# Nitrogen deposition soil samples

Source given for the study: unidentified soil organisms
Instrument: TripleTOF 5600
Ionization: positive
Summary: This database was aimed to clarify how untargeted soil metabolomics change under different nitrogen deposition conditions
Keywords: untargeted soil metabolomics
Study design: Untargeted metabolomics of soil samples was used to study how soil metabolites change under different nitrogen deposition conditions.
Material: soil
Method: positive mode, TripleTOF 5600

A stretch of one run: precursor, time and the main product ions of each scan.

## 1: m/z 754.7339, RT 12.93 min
355.3060   0.155
384.3288   0.201
386.3227   0.161
386.3473   0.522
645.6163   0.273
645.6548   0.326
663.6352   0.212
667.5980   0.106
681.6429   1.000
754.7284   0.113

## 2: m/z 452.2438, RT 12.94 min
45.0359   0.022
80.0507   1.000
89.0600   0.092
107.0529   0.202
133.0648   0.150
133.0811   0.150

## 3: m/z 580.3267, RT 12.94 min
46.0675   1.000
46.0740   0.353
74.0963   0.149
106.0835   0.535
296.3280   0.895
580.3346   0.626

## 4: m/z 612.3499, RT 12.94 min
133.0654   0.156
147.0803   0.277
163.0786   0.292
181.0855   0.392
193.0825   0.231
223.0773   0.185
268.0052   0.221
343.1557   0.154
355.0606   0.625
357.0655   1.000

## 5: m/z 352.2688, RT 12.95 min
43.0586   0.077
45.0349   0.216
74.0985   1.000
89.0615   0.165
133.0821   0.067
195.1203   0.082
335.2827   0.642

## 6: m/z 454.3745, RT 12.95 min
73.0714   0.226
89.0603   0.806
101.0588   0.155
133.0872   0.229
217.1371   0.195
243.2295   0.206
283.1742   1.000
437.3410   0.552
437.3580   0.734
454.3700   0.750

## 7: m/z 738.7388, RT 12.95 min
381.3856   0.217
383.3930   0.065
395.1841   0.133
647.6354   1.000
647.6618   0.354
665.6568   0.947
675.6788   0.087
679.6425   0.087
737.2227   0.060
738.7374   0.091

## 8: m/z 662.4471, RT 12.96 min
85.1023   0.147
89.0598   0.450
247.2007   1.000

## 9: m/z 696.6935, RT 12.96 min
619.6151   1.000
637.6042   0.166
637.6337   0.207
665.6565   0.042

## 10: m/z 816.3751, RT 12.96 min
107.0522   0.093
121.0620   0.039
163.0757   0.103
163.0811   0.046
325.1564   0.130
665.6292   0.093
816.3800   1.000

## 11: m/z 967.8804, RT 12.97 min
355.2955   0.051
384.3260   0.411
401.3535   0.296
665.5963   0.984
667.6226   0.085
683.5897   0.064
683.6155   0.057
949.8326   0.044
949.8806   0.099
967.8809   1.000

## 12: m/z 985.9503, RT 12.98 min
384.3242   0.089
385.3302   0.074
401.3523   0.134
402.3568   0.093
665.5956   0.296
666.5999   0.679
667.6081   0.082
684.6104   0.076
950.8693   0.169
968.8796   1.000

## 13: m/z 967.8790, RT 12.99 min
384.3265   0.244
401.3520   0.289
665.5956   1.000
667.6093   0.083
683.6046   0.127
949.8579   0.198
967.8755   0.916

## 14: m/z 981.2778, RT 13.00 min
281.0524   0.268
355.0574   0.222
415.0456   0.205
429.1028   0.209
430.0910   0.209
503.1217   0.113
663.5736   0.173
665.5933   0.173
681.6364   0.307
981.2762   1.000

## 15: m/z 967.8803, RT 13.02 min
384.3244   0.220
401.3509   0.268
665.5943   1.000
666.5952   0.022
667.6121   0.063
683.6031   0.145
949.8618   0.182
967.8749   0.833

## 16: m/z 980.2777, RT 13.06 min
207.0323   0.031
221.0851   0.091
281.0511   0.203
295.1042   0.034
341.0179   0.106
355.0724   0.159
415.0410   0.041
429.0876   0.220
503.1060   0.172
980.2763   1.000

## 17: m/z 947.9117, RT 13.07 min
364.3571   0.030
381.3831   0.088
645.6275   0.710
647.6407   0.056
663.6373   0.135
929.8997   0.125
947.9066   1.000

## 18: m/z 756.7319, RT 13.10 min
386.3376   0.479
403.3673   0.169
414.3723   0.453
431.3881   0.102
431.4066   0.051
639.5543   0.055
682.6645   0.114
697.6552   1.000
697.6949   0.057
756.7251   0.762

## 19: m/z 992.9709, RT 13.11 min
381.3910   0.029
645.6320   0.330
647.6191   0.025
663.6160   0.035
663.6407   0.024
929.8777   0.076
929.9399   0.034
947.9061   1.000
948.9034   0.026
948.9253   0.026

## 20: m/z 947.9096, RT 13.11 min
364.3576   0.024
381.3828   0.088
645.6265   0.783
647.6509   0.058
663.6139   0.028
663.6391   0.108
929.8921   0.135
947.9093   1.000

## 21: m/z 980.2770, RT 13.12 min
221.0850   0.076
281.0519   0.220
295.1036   0.031
341.0169   0.099
355.0707   0.171
415.0330   0.034
429.0881   0.279
503.1062   0.158
645.6324   0.050
980.2783   1.000

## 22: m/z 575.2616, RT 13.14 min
100.1143   0.041
101.1144   0.022
195.0382   0.087
335.1285   0.020
455.2541   0.023
575.2623   1.000

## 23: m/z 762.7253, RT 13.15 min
384.3182   0.078
385.3332   0.181
386.3308   0.092
401.3567   0.068
402.3524   0.174
665.5977   0.147
666.6036   0.217
667.6022   1.000
685.6083   0.234
703.6158   0.627

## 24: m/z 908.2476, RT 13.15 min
195.0404   0.170
281.0506   0.109
341.0108   0.120
355.0663   0.122
356.3065   0.122
384.3383   0.127
429.0821   0.251
578.1753   0.117
667.6191   0.167
908.2490   1.000

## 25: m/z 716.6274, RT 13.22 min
358.3101   0.274
384.3235   0.467
401.3503   0.403
639.5821   1.000
657.5900   0.296
663.5659   0.237
667.6077   0.333
681.5934   0.265
699.5944   0.269
699.6444   0.243

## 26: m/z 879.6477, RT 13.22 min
116.9686   0.073
134.9778   0.048
195.0360   1.000
401.3530   0.073
667.6320   0.349
685.6042   0.095
685.6199   0.048
685.6317   0.068
723.5864   0.084
879.6520   0.802

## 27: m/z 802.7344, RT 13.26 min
102.1282   1.000
667.5928   0.355
667.6083   0.414
702.5998   0.243
703.6223   0.243
703.6504   0.182
739.5668   0.309
739.6030   0.591
739.6364   0.187
802.7402   0.902

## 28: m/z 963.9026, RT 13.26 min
381.3804   0.097
645.6173   0.341
645.6403   0.389
663.6114   0.048
663.6299   0.032
663.6508   0.096
927.8511   0.038
945.8509   0.134
945.9135   0.220
963.9087   1.000

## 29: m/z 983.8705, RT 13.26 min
384.3288   0.138
401.3516   0.148
645.6547   0.048
665.5959   0.774
683.5839   0.044
683.6166   0.061
947.8177   0.045
965.8630   0.102
965.9015   0.043
983.8748   1.000

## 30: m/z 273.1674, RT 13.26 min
171.1028   1.000

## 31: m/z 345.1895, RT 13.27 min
55.0595   0.010
83.0516   0.024
89.0629   0.012
111.0425   0.041
155.0730   0.130
345.1876   1.000

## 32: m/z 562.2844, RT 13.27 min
55.0627   0.047
111.0440   0.111
129.0579   0.072
155.0682   0.496
173.0811   0.564
345.1555   0.273
373.1886   0.041
545.2504   1.000
545.2723   0.782
562.2811   0.371

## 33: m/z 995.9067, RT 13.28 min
384.3201   0.053
384.3400   0.097
401.3557   0.198
414.3715   0.126
431.4043   0.137
665.5897   0.075
667.6116   0.144
695.6420   1.000
977.8705   0.129
995.9200   0.684

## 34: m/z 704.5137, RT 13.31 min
385.3311   0.225
386.3340   0.244
387.3402   0.269
388.3480   0.135
402.3539   0.141
403.3587   0.159
668.6052   0.573
669.6119   1.000
687.6261   0.350
704.5131   0.137

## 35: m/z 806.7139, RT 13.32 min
122.0973   1.000
384.3167   0.165
386.3419   0.132
401.3521   0.245
665.5886   0.130
667.5966   0.163
667.6207   0.207
685.6296   0.309
701.6005   0.167
721.5672   0.170

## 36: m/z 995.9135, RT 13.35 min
384.3249   0.038
401.3466   0.138
414.3706   0.120
431.4008   0.205
665.6045   0.030
667.6236   0.066
695.6427   1.000
977.8998   0.220
977.9766   0.032
995.9088   0.851

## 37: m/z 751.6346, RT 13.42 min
102.1264   0.063
386.3448   0.370
388.3560   0.494
563.4850   0.595
706.6304   1.000
706.6447   0.333

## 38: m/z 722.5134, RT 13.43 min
551.3306   0.448
607.3872   0.397
645.6287   1.000
649.6627   0.760
663.4511   0.568
663.6370   0.907
669.6155   0.370
677.6779   0.388
687.6302   0.328
705.4680   0.824

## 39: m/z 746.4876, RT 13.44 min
355.3008   0.042
384.3261   0.374
401.3525   0.319
534.4813   0.033
665.5959   1.000
666.5276   0.022
669.6135   0.038
683.6052   0.215
701.6173   0.573

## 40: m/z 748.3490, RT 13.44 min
384.3257   0.176
385.3313   0.183
386.3361   0.105
401.3493   0.094
402.3534   0.132
666.5984   0.151
667.6010   1.000
685.6214   0.091
702.6143   0.101
703.6282   0.457

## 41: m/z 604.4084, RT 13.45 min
87.0450   0.134
121.0648   0.095
133.0625   0.028
163.0737   0.110
177.1260   0.803
207.1001   0.585
219.1351   0.038
263.1621   1.000
475.2334   0.310
531.2853   0.149

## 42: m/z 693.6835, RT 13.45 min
100.1121   0.075
381.3829   0.310
394.4024   0.055
409.4145   0.039
411.4312   0.085
564.5347   0.053
614.5613   0.041
648.6226   0.057
675.6674   1.000
676.6718   0.073

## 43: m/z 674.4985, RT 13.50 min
105.0704   0.040
355.2999   0.032
358.3102   0.340
375.3373   0.168
384.3255   0.241
401.3514   0.162
639.5801   1.000
657.4896   0.031
657.5891   0.284
674.5059   0.137

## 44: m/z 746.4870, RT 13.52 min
355.2993   0.038
384.3253   0.380
401.3526   0.303
534.4824   0.032
665.5959   1.000
666.5264   0.034
669.6226   0.025
683.6068   0.213
701.6145   0.496

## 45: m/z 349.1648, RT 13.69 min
91.0557   0.547
105.0671   0.239
106.0721   0.437
107.0537   0.220
108.0520   0.552
122.0714   0.234
133.0643   1.000
134.0658   0.855
163.0720   0.861
164.0756   0.326

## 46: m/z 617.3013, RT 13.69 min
59.0508   0.009
89.0597   0.029
237.0870   0.019
543.2837   0.014
557.2615   0.136
617.2990   1.000

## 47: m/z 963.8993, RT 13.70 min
100.1091   0.025
364.3542   0.047
381.3953   0.145
645.6235   0.870
663.6165   0.085
663.6693   0.021
927.9195   0.050
945.8813   0.038
945.9158   0.217
963.9042   1.000

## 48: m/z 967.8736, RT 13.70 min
384.3302   0.297
386.3406   0.251
401.3505   0.292
645.6243   0.185
665.5914   0.703
665.6134   0.235
667.5938   0.439
667.6198   0.406
949.8485   0.525
967.8646   1.000

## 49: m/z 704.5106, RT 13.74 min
385.3285   0.216
386.3332   0.300
387.3411   0.247
402.3551   0.169
403.3572   0.211
404.3684   0.135
668.6059   1.000
669.6164   0.756
686.6237   0.130
687.6257   0.308

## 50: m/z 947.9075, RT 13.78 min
381.3844   0.082
383.3975   0.041
645.6255   0.365
647.6239   0.114
647.6506   0.208
663.6237   0.096
723.5935   0.035
929.8959   0.075
929.9338   0.033
947.9039   1.000

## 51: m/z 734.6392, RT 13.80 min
384.3245   0.499
401.3496   0.260
663.5747   0.547
667.6075   0.568
681.5876   1.000
699.6006   0.374
717.3219   0.339
717.5869   0.285
717.6183   0.700
734.6472   0.208

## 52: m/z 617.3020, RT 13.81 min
80.0462   0.008
89.0583   0.010
133.0865   0.019
395.1753   0.024
423.1909   0.012
497.1872   0.027
557.2399   0.021
600.4316   0.070
600.4654   0.044
617.3005   1.000

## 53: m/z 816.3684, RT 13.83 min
121.0670   0.568
145.0667   0.777
163.0725   0.659
171.0845   0.506
189.0870   0.709
215.1016   0.378
307.1271   0.452
667.5972   1.000
681.6606   0.674
707.5816   0.343

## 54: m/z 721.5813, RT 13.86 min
385.3255   0.072
386.3363   0.064
387.3283   0.047
403.3620   0.050
666.6114   0.038
668.6040   0.394
686.6002   0.045
686.6276   0.061
704.6213   0.202
721.5878   1.000

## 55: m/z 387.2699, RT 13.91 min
133.0670   0.081
387.2656   1.000

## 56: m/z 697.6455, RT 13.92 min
100.1153   0.026
386.3221   0.101
386.3456   0.151
620.6221   0.096
638.6198   0.323
661.6299   0.592
679.5463   0.433
679.5848   1.000
679.6549   0.200
697.6429   0.304

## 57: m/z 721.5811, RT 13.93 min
385.3267   0.028
386.3304   0.028
387.3310   0.022
402.3549   0.025
403.3612   0.015
666.6038   0.012
668.6075   0.156
686.6212   0.032
704.6331   0.102
721.5853   1.000

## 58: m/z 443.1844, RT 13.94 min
86.0982   0.011
114.1290   0.025
443.1816   1.000

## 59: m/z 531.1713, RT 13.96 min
335.1259   0.195
395.1651   0.053
395.1880   1.000
531.1683   0.858

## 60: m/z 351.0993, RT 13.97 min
351.1033   1.000
351.1284   0.163
351.2013   0.380
351.2897   0.488

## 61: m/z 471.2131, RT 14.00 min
80.0524   0.220
80.9470   0.028
98.9209   0.061
335.1250   0.394
471.2134   1.000

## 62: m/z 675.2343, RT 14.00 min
105.0706   0.033
358.3121   0.180
359.3133   0.056
375.3277   0.012
385.3265   0.012
401.3289   0.036
413.1934   0.024
640.5798   0.300
640.6205   0.046
675.2355   1.000

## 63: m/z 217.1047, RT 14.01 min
45.0379   0.091
55.0543   0.034
69.0698   0.113
111.0441   0.499
217.1041   1.000

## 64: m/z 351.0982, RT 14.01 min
351.0972   1.000
351.1666   0.170

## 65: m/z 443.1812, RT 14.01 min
114.1238   0.051
443.1765   1.000

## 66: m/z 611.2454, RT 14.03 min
73.0474   0.139
147.0662   0.133
266.9884   0.132
267.9970   0.227
281.0531   0.340
282.0493   0.146
355.0702   0.371
356.0707   0.894
401.9860   0.407
611.2526   1.000

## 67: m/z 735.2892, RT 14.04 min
173.0809   0.029
385.3338   0.034
395.1875   0.026
418.3563   0.027
497.1935   0.029
664.5530   0.034
718.6116   0.023
735.2849   1.000

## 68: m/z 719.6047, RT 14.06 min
356.3027   0.021
384.3250   0.172
385.3283   0.251
401.3496   0.140
402.3549   0.195
666.5991   1.000
684.6088   0.223
702.6189   0.535
719.6078   0.459

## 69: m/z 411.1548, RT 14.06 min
45.0360   0.098
107.0808   0.050
275.2762   0.242
353.1286   1.000

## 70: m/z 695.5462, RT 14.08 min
371.1383   0.014
381.3870   0.021
646.6143   0.037
677.5640   0.028
677.6837   0.057
695.5499   1.000

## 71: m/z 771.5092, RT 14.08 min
195.0029   0.308
353.1285   0.059
577.5181   0.289
599.5186   0.046
682.6584   0.017
695.5576   0.017
703.6301   0.520
771.5190   1.000

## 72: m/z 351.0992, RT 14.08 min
101.0598   0.024
105.0691   0.048
120.0821   0.034
261.2092   0.051
351.1018   1.000

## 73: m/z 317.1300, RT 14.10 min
112.8935   0.022
317.1256   1.000

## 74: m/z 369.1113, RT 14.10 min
59.0501   0.032
83.0857   0.037
95.0816   0.053
97.1051   0.040
101.0669   0.041
102.1311   0.028
111.0447   0.029
327.0723   0.050
369.1085   1.000

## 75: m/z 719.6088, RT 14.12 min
355.2997   0.021
356.3005   0.025
384.3252   0.163
385.3275   0.255
401.3517   0.130
402.3523   0.187
666.5983   1.000
684.6055   0.217
702.6165   0.573
719.6063   0.339

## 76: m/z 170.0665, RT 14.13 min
66.0203   0.121
68.9837   1.000
84.9595   0.031
86.9930   0.308
96.9869   0.021
110.0084   0.181
129.0393   0.032

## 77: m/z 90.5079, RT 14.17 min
40.0212   0.037
41.0285   0.041
49.9889   0.051
55.9796   0.032
56.9658   0.078
57.9355   1.000
72.9383   0.024
81.9357   0.035
83.9371   0.176
84.9441   0.074

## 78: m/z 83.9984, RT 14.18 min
40.0199   0.022
40.0245   0.028
41.0312   0.090
41.0417   0.175
41.9116   0.028
42.0365   0.588
43.0561   0.056
56.9678   0.031
57.9358   1.000
73.9302   0.072

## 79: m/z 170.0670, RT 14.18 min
56.9656   0.131
66.0188   0.148
67.9368   0.060
68.9831   1.000
82.0173   0.058
84.9596   0.076
86.9934   0.369
96.9386   0.125
110.0077   0.239
140.9244   0.065

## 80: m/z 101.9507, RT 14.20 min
41.0426   0.179
42.0384   0.326
43.0211   0.476
43.0575   0.367
55.9595   1.000
58.0690   0.107
60.0451   0.325
71.9546   0.651
72.0820   0.119
101.9512   0.396

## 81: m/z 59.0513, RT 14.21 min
41.0427   0.055
42.0124   0.116
43.0197   1.000
44.0277   0.040
53.0018   0.025
59.0488   0.035

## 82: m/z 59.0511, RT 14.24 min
41.0396   0.051
42.0135   0.142
42.0220   0.080
43.0203   1.000
44.0256   0.097
59.0500   0.107

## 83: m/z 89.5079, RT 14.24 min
55.9372   0.293
71.9302   0.023
71.9347   0.028
72.9402   0.145
81.9392   1.000
82.9419   0.027
82.9966   0.028

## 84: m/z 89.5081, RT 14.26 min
55.9367   0.373
68.9947   0.029
71.9307   0.048
72.9382   0.095
79.9417   0.025
80.9419   0.029
81.9385   1.000
82.9377   0.035

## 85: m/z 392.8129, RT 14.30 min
127.8838   0.112
156.8881   0.348
172.8635   0.104
200.8192   0.225
212.8217   0.174
214.8375   0.058
231.8058   0.302
257.0972   0.064
258.8303   0.831
302.8264   1.000

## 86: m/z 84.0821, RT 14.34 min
41.0416   0.263
41.0496   0.035
42.0366   1.000
43.0567   0.138
57.9344   0.136
68.0516   0.054
73.9308   0.028
